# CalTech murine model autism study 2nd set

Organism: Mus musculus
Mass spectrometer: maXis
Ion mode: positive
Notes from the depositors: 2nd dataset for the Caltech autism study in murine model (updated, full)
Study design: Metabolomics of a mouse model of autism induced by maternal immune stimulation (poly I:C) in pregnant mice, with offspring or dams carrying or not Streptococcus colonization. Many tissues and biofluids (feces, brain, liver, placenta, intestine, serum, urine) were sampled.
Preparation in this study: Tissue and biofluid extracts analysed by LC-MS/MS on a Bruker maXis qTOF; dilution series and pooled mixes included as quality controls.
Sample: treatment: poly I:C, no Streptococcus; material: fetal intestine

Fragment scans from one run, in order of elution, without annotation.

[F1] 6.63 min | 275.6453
strong (>30%): 81.0727 86.0897 104.1058 121.0926 124.9803 125.0021 125.9252 163.0124 169.0419 184.0432 184.0741 201.0248 212.9371 214.9394 228.9811 237.9995 238.9245 240.1006 241.1051 267.0951 270.0143 274.0091

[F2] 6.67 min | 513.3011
strong (>30%): 104.1067 457.2341 513.2954
medium (5-30%): 86.0977 146.9818 184.0751 311.2595 458.2380 476.3109
weak (<5%): 95.0867 104.0683 113.0597 214.0046 333.2421 414.1792 432.7061 435.1772 436.7428 447.1909 448.6991 473.2011 509.6942

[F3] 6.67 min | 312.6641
strong (>30%): 86.0939 184.0737 185.0759 267.1376 276.1492 296.2973 312.6641
medium (5-30%): 119.0830 125.1365 136.9305 149.0100 215.0543 246.9823 256.9861 258.0497 266.7733 266.8563 267.0134 268.9850 273.0134 273.2439 290.8706

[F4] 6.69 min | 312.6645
strong (>30%): 106.0879 276.1483 296.2953
medium (5-30%): 81.0728 91.0529 118.9207 178.0578 180.9609 184.0733 211.9725 220.0406 223.0484 244.1429 255.0914 266.8643 267.1480 271.0794 271.9675 286.1430 287.1516 297.2924 298.3149

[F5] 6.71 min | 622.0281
strong (>30%): 622.0276
medium (5-30%): 245.9427 260.1303 265.9476 324.2522 361.2771 539.9963 619.2849
weak (<5%): 186.9657 216.9769 271.9305 274.9318 314.9711 330.9127 331.9554 373.9591 393.9769 405.1522 439.3004 455.9980 524.5712 540.5576

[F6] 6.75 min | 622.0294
strong (>30%): 361.2777 622.0283
medium (5-30%): 116.0707 164.1490 173.0251 200.1797 245.9384 267.9336 268.9832 282.0411 316.2998 317.0710 329.9576 331.9604 362.2853 393.9734 413.0209 413.9860 455.9894 540.0038 579.8972 619.2900

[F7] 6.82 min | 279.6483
strong (>30%): 97.0949 112.9921 114.0537 136.9332 155.0382 172.9502 179.0033 184.0737 185.0778 216.9761 220.0721 221.1196 224.1128 228.9766 240.0863 240.1052 247.0007 253.0005 256.0037 261.1934 271.1530
medium (5-30%): 172.9047

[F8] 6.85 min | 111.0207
strong (>30%): 88.0042 96.0069 97.0110 99.0134 106.0136
medium (5-30%): 87.0035 89.0030 97.0270 97.0852 99.9460 100.0098 109.0174

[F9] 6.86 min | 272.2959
strong (>30%): 272.2953
medium (5-30%): 83.0873 137.1313 174.9260 184.8091 210.9701 254.2809 259.8660
weak (<5%): 149.1273 204.9012 204.9856 223.0186 223.9672 237.2235 245.0347

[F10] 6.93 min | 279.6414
strong (>30%): 112.9907 118.9216 124.9953 154.9409 172.9511 184.0718 210.9679 216.9835
medium (5-30%): 87.1037 94.0766 104.1131 121.1011 133.0686 149.0143 171.0381 198.9660 213.9885 224.9468 228.9957 240.0992 241.1050 259.1126

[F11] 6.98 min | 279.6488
strong (>30%): 104.1055 118.9232 136.9304 147.1082 154.9418 184.0508 184.0774 198.9661 199.2161 199.9883 207.0000 217.9857 224.1064 228.9831 238.0378 244.0906 257.1478 271.1457
medium (5-30%): 112.9921 119.9317 210.9321 244.0246

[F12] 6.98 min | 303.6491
strong (>30%): 184.0750
medium (5-30%): 105.1115 112.9937 118.9237 124.9981 135.0890 149.0125 162.9466 167.0455 172.9542 185.0807 186.0242 198.9752 214.9574 216.0885 216.9794 227.0957 240.0597 240.1019 245.0983 259.8272 295.1437

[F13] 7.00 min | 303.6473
strong (>30%): 80.0578 86.0744 104.1072 118.0805 160.1195 161.1414 162.9481 179.9962 180.9570 184.0696 198.9703 241.0186 242.0918 247.0624 250.9886 265.0805 270.0724 274.1182 284.2859 285.1826 302.0802
medium (5-30%): 124.9989

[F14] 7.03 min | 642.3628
strong (>30%): 339.2908 642.3663
medium (5-30%): 95.0853 206.1046 220.0349 304.0870 340.2941 606.3360 607.3346 624.3417 640.3442
weak (<5%): 149.1400 188.0959 284.9293 286.0723 304.0591 363.0350 501.5853 560.3202 573.0380 623.3858 625.3413

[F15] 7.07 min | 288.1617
strong (>30%): 184.0729 240.0997 277.1537
medium (5-30%): 88.0383 104.1100 109.0988 124.9990 129.0235 154.9437 167.0434 172.9571 180.9462 181.0253 185.0761 199.9863 216.9809 249.7245 268.1505 281.7692 286.1571 286.3203 288.1631

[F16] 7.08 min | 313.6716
strong (>30%): 149.0145 184.0764 240.0996 276.8932 296.2953 313.6693
medium (5-30%): 86.0954 124.9983 136.9287 145.1067 148.0400 183.0146 210.0836 240.0336 241.0969 249.1380 295.1917 295.2244 297.6737 301.9969 303.0197 312.1707

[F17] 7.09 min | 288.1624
strong (>30%): 88.0396 180.9597 184.0765 240.1006 268.1546 277.1543 286.1560
medium (5-30%): 125.0023 139.0008 154.9420 158.0389 162.9487 190.9659 224.1121 228.9762 242.1036 251.2310 272.8986 276.7701 277.8185 278.1315 279.1519

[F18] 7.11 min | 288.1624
strong (>30%): 88.0388 184.0758 216.9886 240.1019 268.2868 277.1552 288.1600
medium (5-30%): 118.9207 152.9886 154.9385 162.9465 181.0227 185.0676 205.1951 210.9666 227.1420 239.2366 241.0976 251.9650 263.0059 277.7711 285.9938

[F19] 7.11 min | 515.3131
strong (>30%): 140.0687 146.9812 184.0742 313.2747 459.2455 496.3380
medium (5-30%): 143.0790 154.0762 164.9973 190.9664 198.9752 212.0592 228.9782 240.1022 415.2214 433.2318 433.2647 449.1976 460.2608 467.2017 478.3132 479.5241

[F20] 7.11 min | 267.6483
strong (>30%): 98.1041 125.0015 136.9314 149.0119 158.0428 172.9494 184.0829 210.0870 240.0997 246.9890 249.2251
medium (5-30%): 88.0407 104.1062 119.0886 154.9377 199.9740 210.9744 211.1026 213.9797 228.9764 243.0228 258.2263

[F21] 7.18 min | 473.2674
strong (>30%): 313.2753 433.2353 449.2009 473.2636
medium (5-30%): 136.9332 154.9408 172.9511 190.9644 195.0043 228.9792 252.9151 290.9347 308.9352 314.2766 326.9568 353.2641 415.2220 434.2385 442.7447 451.7476 452.2467 467.2035

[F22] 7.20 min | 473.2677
strong (>30%): 120.9663 313.2749 415.2144 433.2298
medium (5-30%): 118.9191 125.0618 128.9316 145.0533 164.0077 234.9512 271.2799 315.2514 325.1352 342.0505 353.2617 356.0718 372.1749 373.1027 408.1931 424.1623 427.0230 433.1158

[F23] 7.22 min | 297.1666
strong (>30%): 109.0744 112.9921 118.9254 150.9713 154.9439 172.9492 175.0380 210.9613 239.2321 240.1012 252.9597 256.0020 265.1288 269.9867 273.0065 277.1344 277.1590 286.1626 288.8865 294.1375 295.1592 295.2460

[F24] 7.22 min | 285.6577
strong (>30%): 104.1095 112.9913 118.9198 154.9411 162.9467 184.0730 228.9773 276.8597 277.1544
medium (5-30%): 136.9327 139.0307 172.9528 173.0997 190.9592 198.9634 216.9814 267.8147 268.1293 268.1529 277.0917 282.1660 283.1964

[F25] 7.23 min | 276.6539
strong (>30%): 184.0753 216.9810
medium (5-30%): 86.0842 95.0860 96.0892 112.9936 118.9216 131.0022 134.1064 136.9336 149.0136 162.9491 180.9568 190.9658 209.1647 221.1157 224.0980 239.0013 254.9975 256.0058 270.9688

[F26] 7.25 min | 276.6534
strong (>30%): 136.9288 139.0276 148.9747 184.0719 190.9657 193.1171 198.9685 214.9435 267.8589
medium (5-30%): 107.0883 118.9216 124.9949 131.0067 137.1319 216.9833 221.1580 226.0179 259.0152 268.1490 274.0090 275.1474

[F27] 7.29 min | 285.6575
strong (>30%): 184.0772 277.1599
medium (5-30%): 103.8919 104.1037 121.1001 130.9926 136.9266 148.1115 149.0162 178.0485 180.9551 187.9637 213.9622 227.0049 238.0445 240.1010 259.0513 260.0230 268.2741 268.3015 275.0983 276.8659

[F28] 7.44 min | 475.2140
strong (>30%): 339.2919 475.2113
medium (5-30%): 83.0859 125.0914 136.9321 139.1449 151.0372 154.9441 208.9780 215.1906 228.9809 284.2973 308.2644 308.3003 339.1135 339.2348 341.2459 343.1710 365.1832 419.1795 423.1727 438.3030

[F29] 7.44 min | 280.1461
strong (>30%): 86.0979 104.1064 136.9326 154.9430 172.9547 184.0736 190.9627 228.9793 240.1026 246.9861 260.1318 269.1436
medium (5-30%): 125.0028 131.0034 162.9467 167.0406 210.9557 215.9920 217.9816 237.9792 239.1284 244.0275

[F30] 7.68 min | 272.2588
strong (>30%): 84.0901 95.0844 115.0735 118.9191 155.1029 158.9647 172.9509 184.0619 188.9460 190.9679 204.9597 205.9803 215.9642 237.1875 239.1664 242.9502 244.2664 252.1365 254.2481 258.9559 261.9543 270.3204

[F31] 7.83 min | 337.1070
strong (>30%): 337.1050
medium (5-30%): 112.9887 153.0515 174.9920 177.1651 180.9697 188.0405 192.8873 193.0828 194.0000 206.0155 250.1862 264.7098 276.0960 283.1494 290.0307 295.2421 302.9388 305.6917 305.9453 314.8653 335.2242

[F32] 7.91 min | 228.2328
strong (>30%): 228.2344
medium (5-30%): 114.9728 119.9795 123.0802 162.9235 163.0086 163.9378 165.9643 172.1775 187.9630 194.0349 196.1248 215.7906 216.9701 224.0490

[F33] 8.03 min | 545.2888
strong (>30%): 184.0728 341.3060 461.2662 477.2328 545.2911
medium (5-30%): 88.0385 106.0526 136.9290 146.9829 207.9973 210.9679 308.9400 342.3076 443.2530 462.2690 487.2775 495.2448 501.7710 507.9910 509.3156 534.2603 536.2804

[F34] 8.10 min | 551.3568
strong (>30%): 551.3567
medium (5-30%): 341.3068 443.2530 461.2623 465.2411 548.2964 549.2996
weak (<5%): 120.9669 187.0954 199.0964 208.0017 210.9693 342.3023 367.3150 368.3324 399.8635 425.2225 462.2697 466.3005 479.7816 509.1047 549.4741

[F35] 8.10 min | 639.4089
strong (>30%): 639.4091
medium (5-30%): 184.0734
weak (<5%): 110.0613 140.0716 244.1175 245.9478 332.0430 346.1437 375.2081 391.1936 392.4626 446.1044 477.2213 551.9706 553.3040 555.0731 582.2164 615.6270 619.3907 629.4752 636.3325 636.4515

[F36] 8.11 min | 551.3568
strong (>30%): 551.3571
medium (5-30%): 461.2667 548.2955 549.2975
weak (<5%): 184.0738 207.9962 226.9366 287.1470 332.1686 341.3005 342.3091 375.0640 443.2557 451.2587 461.2204 462.2704 465.2445 480.2735 526.9929 527.3137 527.9972 536.9955

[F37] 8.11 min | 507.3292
strong (>30%): 507.3291
medium (5-30%): 367.3232 461.2638 504.3069
weak (<5%): 145.9982 156.0781 171.1148 229.9026 243.1272 329.1285 341.2972 368.3228 371.2588 381.2971 421.2225 440.7523 444.2506 449.3143 462.2665 482.9032 486.6728 505.3112

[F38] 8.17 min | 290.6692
strong (>30%): 114.9907 118.9244 131.0054 139.9662 140.0761 150.0363 157.9731 167.0185 184.0743 190.9555 227.0428 267.2670 270.9702 272.9907
medium (5-30%): 121.0125 199.9399 226.0107

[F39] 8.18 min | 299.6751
strong (>30%): 291.1724 299.6712
medium (5-30%): 117.9782 136.9277 154.9451 162.9451 167.0442 172.9566 180.9650 184.0730 216.9742 217.1049 228.9760 231.9716 233.1101 242.0321 257.1558 261.1401 282.1667 287.0674 290.8586 297.0597

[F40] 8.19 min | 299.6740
strong (>30%): 291.1771 299.6775
medium (5-30%): 98.1051 106.0506 134.0739 162.9470 165.0256 167.0466 182.0745 192.9600 195.9383 215.1515 216.9792 245.2271 258.2834 279.1505 281.8919 282.1593 290.8962 291.8839 295.7758 296.0616

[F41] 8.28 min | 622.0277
strong (>30%): 622.0319
medium (5-30%): 184.0762 274.1057 373.9669 393.9637 413.9741 540.0117
weak (<5%): 289.9450 292.9376 293.1315 357.2144 397.6603 408.2294 416.9783 432.2408 455.9965 472.8622 546.1509 548.7554 556.9293 604.3504 620.3653

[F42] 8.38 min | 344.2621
strong (>30%): 184.0715 344.2634
medium (5-30%): 81.0707 149.1353 237.0553 237.2261 240.2216 254.1491 255.2163 256.0250 258.8922 259.1801 264.2649 281.2502 298.2774 301.1848 303.6769 305.6666 307.2509 334.1868 342.2014 342.2634

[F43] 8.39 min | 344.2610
strong (>30%): 184.0733 240.2743 344.2661
medium (5-30%): 101.0623 124.1175 145.0667 213.0075 245.0919 258.1095 264.2630 265.2686 267.9610 269.0433 281.2251 283.2311 298.2152 298.2479 300.0797 318.0206 318.2031 342.2169 342.2600

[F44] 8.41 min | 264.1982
strong (>30%): 137.0486 152.0733 264.1972
medium (5-30%): 138.0487 150.9857 176.9352 212.1434 216.0876 218.8616 230.8961 236.9366 244.0016 251.0613 254.2926

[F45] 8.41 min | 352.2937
strong (>30%): 184.0710 264.2692
medium (5-30%): 81.0712 95.0843 101.0599 123.1169 125.0013 149.1000 181.0717 187.1495 188.9781 221.1607 222.1206 224.1772 238.9137 261.2343 302.8606 313.9644 343.2897 343.7915 350.1983 352.2886

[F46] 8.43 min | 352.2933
strong (>30%): 184.0726 264.2689 343.2884
medium (5-30%): 83.0862 85.1026 86.0847 107.0886 125.0026 129.0459 148.1218 159.9717 239.2442 258.9380 261.2090 265.2817 303.9920 308.7503 318.0707 328.1331 342.1673 343.7915 344.2945

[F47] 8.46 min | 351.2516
strong (>30%): 184.0741 264.2683 351.2518
medium (5-30%): 80.9469 86.0965 125.0013 133.0991 184.0340 186.0706 231.8860 256.2664 257.2661 265.2696 289.1671 312.2108 319.0751 331.2045 331.3023 343.2883 343.7891 344.2907 349.1843

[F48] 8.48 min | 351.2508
strong (>30%): 264.2688 351.2532
medium (5-30%): 151.0988 184.0746 265.2686 343.2862 349.1859 349.2424
weak (<5%): 75.8960 124.9904 136.0030 184.8693 197.1098 221.0708 256.2690 304.6931 311.2750 322.1333 330.1004 330.1949 339.0903 348.7353

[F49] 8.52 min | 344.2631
strong (>30%): 344.2619
medium (5-30%): 81.0684 85.0921 146.9996 179.1791 184.0735 230.0364 240.2654 264.2686 265.2797 298.2469 318.6904 327.2289
weak (<5%): 97.1021 99.0799 184.9836 231.8802 253.1949 299.1569 329.2342 329.2598 342.2589

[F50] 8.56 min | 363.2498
strong (>30%): 363.2485
medium (5-30%): 87.0330 156.0824 184.0738 195.1257 220.9108 222.9795 225.1719 242.9807 251.0583 264.8973 291.2083 296.9682 316.9254 319.2265 342.9214 343.0513 344.1570 344.2432 357.3028 359.2184 361.2729

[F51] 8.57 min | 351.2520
strong (>30%): 184.0749 264.2683 343.2884 351.2487
medium (5-30%): 85.0977 86.0955 114.1349 167.0654 185.0756 216.0741 225.1044 239.2411 240.2511 249.0430 265.2687 313.3226 343.7872 349.2756
weak (<5%): 77.0062 159.0007 213.0808 331.2263

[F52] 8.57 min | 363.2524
strong (>30%): 363.2534
medium (5-30%): 90.0638 98.9821 184.0768 198.9644 199.0627 237.2223 264.2471 300.1020 320.6566 321.0283 331.8959
weak (<5%): 179.0719 180.9513 184.0497 184.9880 239.0852 261.8382 301.1427 318.9396 345.0832 357.9934

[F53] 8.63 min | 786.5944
strong (>30%): 184.0739
medium (5-30%): 784.5836 786.5997
weak (<5%): 124.9948 185.0771 603.5397 605.5510

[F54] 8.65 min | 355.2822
strong (>30%): 184.0768 185.0746 265.2755 355.2850
medium (5-30%): 85.1025 97.0687 98.8605 116.0749 124.9966 139.1499 225.9042 233.9677 246.2374 255.2546 261.9956 264.2787 330.9346 331.3121 332.3032 339.8011 349.0779 353.3115

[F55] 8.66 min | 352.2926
strong (>30%): 184.0729 264.2705 343.2881
medium (5-30%): 184.0411 185.0701 256.2603 264.2348 265.2601 343.7884
weak (<5%): 85.1024 109.1051 137.1342 141.1172 155.1653 181.8907 213.1508 221.1218 253.0979 263.2321 308.2552 334.3148 344.7720

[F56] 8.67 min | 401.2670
strong (>30%): 399.3094 401.2657
medium (5-30%): 79.0482 176.0520 178.8148 184.0706 209.1225 221.0919 264.2723 277.1694 311.2349 313.1523 319.9567 320.2030 370.2071 370.2541 371.7659 381.3982 383.0364 385.1342 388.2575 390.7441

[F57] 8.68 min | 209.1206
strong (>30%): 209.1202
medium (5-30%): 131.0013 149.0128 159.8818 162.0100 167.0242 181.1103 184.0955
weak (<5%): 84.9598 85.0632 107.0875 116.9734 119.0950 121.1052 137.0050 148.1197 154.9556 161.1308 165.1018 171.1214 187.0295 203.1880

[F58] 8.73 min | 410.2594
strong (>30%): 410.2592
medium (5-30%): 131.0011 184.0788 184.0994 193.0107 221.1188 250.1064 261.1501 264.2596 278.9883 307.3316 331.0975 336.6877 337.2043 353.2220 367.1998 371.2607 371.7722 380.1701 380.2690 397.2780 408.2029

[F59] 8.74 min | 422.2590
strong (>30%): 157.0973 419.7684 422.2634
medium (5-30%): 107.0810 117.0683 158.9770 171.1218 171.1434 176.1532 184.0767 215.1791 216.1889 239.1462 252.1403 293.1821 321.2106 343.2063 367.2007 376.2733 390.2702 410.2859 416.0514

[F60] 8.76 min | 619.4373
strong (>30%): 619.4417
medium (5-30%): 184.0720 213.0222 285.9506 426.6806 476.0026 540.0279 541.0016
weak (<5%): 84.0855 87.0408 121.0338 174.9249 198.9684 207.9832 241.0136 248.1529 289.1981 320.1652 349.7029 434.9869 454.2169 462.2503

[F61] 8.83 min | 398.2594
strong (>30%): 398.2592
medium (5-30%): 93.0688 131.0004 181.1096 209.1196 218.1263 269.2237 287.2369 337.1969 338.3009 339.2213 343.1980 357.2330 361.2096 379.2929
weak (<5%): 121.1033 163.1498 167.0279 217.0133 371.4332 378.2633 384.8446

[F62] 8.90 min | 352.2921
strong (>30%): 184.0735 264.2685
medium (5-30%): 125.0009 185.0779 186.0784 239.2378 265.2685 331.2991 343.2851 343.7878
weak (<5%): 75.0256 83.0858 86.0966 137.1357 181.1063 189.1332 195.0186 256.2657 257.2580 294.2639 344.2918 350.2707

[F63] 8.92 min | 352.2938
strong (>30%): 184.0754 264.2694 343.2897
medium (5-30%): 93.0655 117.0716 124.9994 185.0760 224.1687 265.2735 303.1823 304.1852 308.7545 331.3058 343.7895 350.2846
weak (<5%): 137.1325 150.9798 151.0973 187.0789 203.1073 315.9632 345.2927
